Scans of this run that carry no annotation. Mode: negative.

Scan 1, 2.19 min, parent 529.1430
192.049	100
304.229	50
74.006	25
355.062	25
486.086	25
486.117	25

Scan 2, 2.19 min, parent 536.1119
192.054	100
289.092	37
74.006	25
193.049	25
287.148	25
288.140	25
420.029	25
420.046	25
137.060	12
174.053	12
180.022	12
180.033	12
255.111	12
281.236	12
289.128	12
311.088	12
333.067	12
333.092	12
355.062	12
437.265	12

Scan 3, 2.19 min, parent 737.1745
303.228	100
663.480	82
687.538	75
192.047	57
287.144	57
227.203	45
302.218	34
304.229	34
365.122	34
61.990	23
174.056	23
196.046	23
255.234	23
289.114	23
301.220	23
74.007	11
193.049	11
228.197	11
250.050	11
255.212	11
289.099	11
333.082	11

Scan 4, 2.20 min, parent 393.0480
192.052	100
74.006	61
171.059	15
194.046	15
59.015	9
76.005	6
149.041	6
193.051	6
71.993	3
96.956	3
117.026	3
128.053	3
135.031	3
169.092	3
193.061	3
199.041	3
255.225	3
289.094	3
291.090	3
292.295	3
311.229	3

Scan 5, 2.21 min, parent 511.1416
192.051	100
74.006	13
289.099	8
122.975	6
283.254	6
96.962	4
170.104	4
171.048	4
193.049	4
289.147	4
61.986	2
121.029	2
152.990	2
169.100	2
194.044	2
255.115	2
281.243	2
283.240	2
287.134	2
288.132	2
333.097	2
451.342	2

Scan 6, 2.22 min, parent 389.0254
59.018	100
61.987	50
80.963	50
116.911	50
229.136	50
327.014	50

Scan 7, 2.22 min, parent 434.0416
192.051	100
74.007	79
61.986	47
409.265	47
171.057	32
110.987	16
116.906	16
117.908	16
375.023	16
377.263	16

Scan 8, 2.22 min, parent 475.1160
287.129	100
287.141	100
149.067	67
169.098	67
192.041	67
87.009	33
114.030	33
174.058	33
255.108	33
268.022	33
311.071	33
355.070	33
369.114	33
409.262	33

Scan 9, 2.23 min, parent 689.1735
192.049	100
689.179	64
548.122	55
253.218	51
289.099	51
254.225	18
171.061	8
255.236	8
333.095	8
74.006	6
227.199	5
228.210	5
281.250	5
549.146	5
196.032	3
256.229	3
282.245	3
289.078	3
407.082	3
452.280	3
453.266	3
453.296	3

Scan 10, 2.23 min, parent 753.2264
753.230	100
721.196	39
387.097	25
287.141	24
355.075	21
192.049	18
546.134	14
703.543	14
722.207	14
303.225	11
365.111	11
703.513	11
721.482	11
721.516	11
289.097	8
304.227	8
580.131	8
671.459	8
61.991	6
250.061	6
270.251	6
279.234	6

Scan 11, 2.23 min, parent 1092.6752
333.087	100
192.049	88
753.207	28
289.102	22
744.543	22
334.096	17
753.519	17
387.097	11
721.184	11
721.501	11
726.571	11
753.492	11
753.542	11
753.569	11
754.229	11
74.005	6
193.047	6
250.057	6
287.124	6
287.148	6
295.062	6
305.237	6

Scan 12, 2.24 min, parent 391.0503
192.047	100
74.006	60
171.064	18
290.068	5
71.993	4
117.029	3
149.040	3
158.061	3
250.004	3
289.097	3

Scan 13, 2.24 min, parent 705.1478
192.049	100
699.487	36
287.141	17
289.102	13
365.116	13
241.220	8
253.218	8
255.230	8
255.239	8
279.225	8
281.248	8
333.087	8
365.095	8
564.087	8
74.007	4
169.098	4
227.196	4
242.223	4
253.204	4
254.214	4
331.116	4
333.108	4

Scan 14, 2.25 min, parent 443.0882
192.049	100
397.024	70
74.009	17
398.022	11
171.063	7
174.055	7
61.987	4
71.990	4
79.962	4
87.008	4
158.062	4
193.055	4
277.020	4
289.107	4
59.012	2
75.001	2
96.961	2
113.022	2
121.026	2
235.025	2
241.069	2
253.133	2

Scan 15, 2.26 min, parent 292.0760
124.061	100
160.068	100
61.992	50
76.003	50

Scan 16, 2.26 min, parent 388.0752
74.012	100
59.015	50
61.987	50
157.076	50
192.043	50
220.084	50
256.113	50

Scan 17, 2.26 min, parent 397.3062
130.087	100
59.016	67
61.988	67
143.111	33
282.043	33
397.301	33

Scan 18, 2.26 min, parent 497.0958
192.049	100
397.220	100
171.979	50
192.037	50
355.078	50
397.315	50
417.203	50

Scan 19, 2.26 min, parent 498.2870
498.287	100
74.006	5
192.047	5
301.215	5
171.057	3
171.977	3
193.047	3
287.127	2
355.075	2
413.280	2
454.317	2
496.714	2

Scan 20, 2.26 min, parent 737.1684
687.550	100
227.199	49
663.480	49
281.248	39
303.228	39
192.047	29
287.139	29
506.308	29
228.208	20
253.218	20
301.215	20
304.224	20
365.106	20
365.122	20
78.955	10
169.091	10
199.131	10
224.071	10
254.212	10
255.219	10
289.090	10
302.218	10

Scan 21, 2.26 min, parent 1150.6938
365.125	100
737.487	100
737.521	100
192.049	75
365.114	75
687.546	75
333.082	50
737.159	50
737.506	50
287.134	25
303.225	25
391.030	25
391.052	25
418.062	25
663.426	25
663.444	25
687.491	25
687.579	25
737.201	25
737.430	25
738.517	25
1009.630	25

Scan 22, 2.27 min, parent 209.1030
71.011	100

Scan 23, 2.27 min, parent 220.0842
59.015	100
63.962	100
148.050	100
150.071	100
205.120	100
61.991	50
122.031	50
175.057	50

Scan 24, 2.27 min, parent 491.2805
192.047	100
61.991	33
78.958	33
99.004	33
120.966	33
152.991	33
255.120	33
391.036	33

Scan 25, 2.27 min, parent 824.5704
750.542	100
774.540	31
303.230	16
824.568	14
742.533	9
327.233	6
751.527	6
464.297	4
765.494	4
772.578	4
775.545	4
59.015	2
61.986	2
281.241	2
446.294	2
688.542	2
688.571	2
743.529	2
775.514	2
775.564	2

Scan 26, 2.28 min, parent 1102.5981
802.565	100
876.603	16
803.577	9
327.233	6
801.539	4
876.553	4
329.237	3
333.085	3
755.496	3
800.536	3
803.541	3
817.526	3
876.524	3
877.577	3

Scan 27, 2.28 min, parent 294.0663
124.056	100

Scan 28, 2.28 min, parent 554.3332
329.245	100
480.298	100
255.225	50
327.228	50
436.285	50
140.010	25
196.032	25
287.146	25

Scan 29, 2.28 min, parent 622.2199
287.132	100
365.133	100
480.310	100
255.225	50
329.237	50
554.312	50

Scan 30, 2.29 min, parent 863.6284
776.551	100
790.529	32
789.558	27
800.552	14
850.614	9
327.231	8
850.594	8
803.581	7
777.554	5
777.561	5
303.228	4
800.469	4
800.497	4
801.543	4
255.232	3
255.246	3
329.242	3
480.307	3
490.324	3
726.539	3
726.554	3
774.524	3

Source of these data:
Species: Homo sapiens
MS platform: ABI Sciex 6600 TripleTOF
Preparation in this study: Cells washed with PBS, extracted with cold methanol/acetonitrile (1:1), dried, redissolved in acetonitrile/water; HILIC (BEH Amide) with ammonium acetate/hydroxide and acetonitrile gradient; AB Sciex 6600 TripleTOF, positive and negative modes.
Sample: strain: PLC/PRF/5 (PLC) hepatocellular carcinoma cell line; genotype: circLARP2 knockout; material: Cultured cells; chromatography: HILIC; ACQUITY UPLC BEH Amide (100 x 2.1mm,1.7um)
Study: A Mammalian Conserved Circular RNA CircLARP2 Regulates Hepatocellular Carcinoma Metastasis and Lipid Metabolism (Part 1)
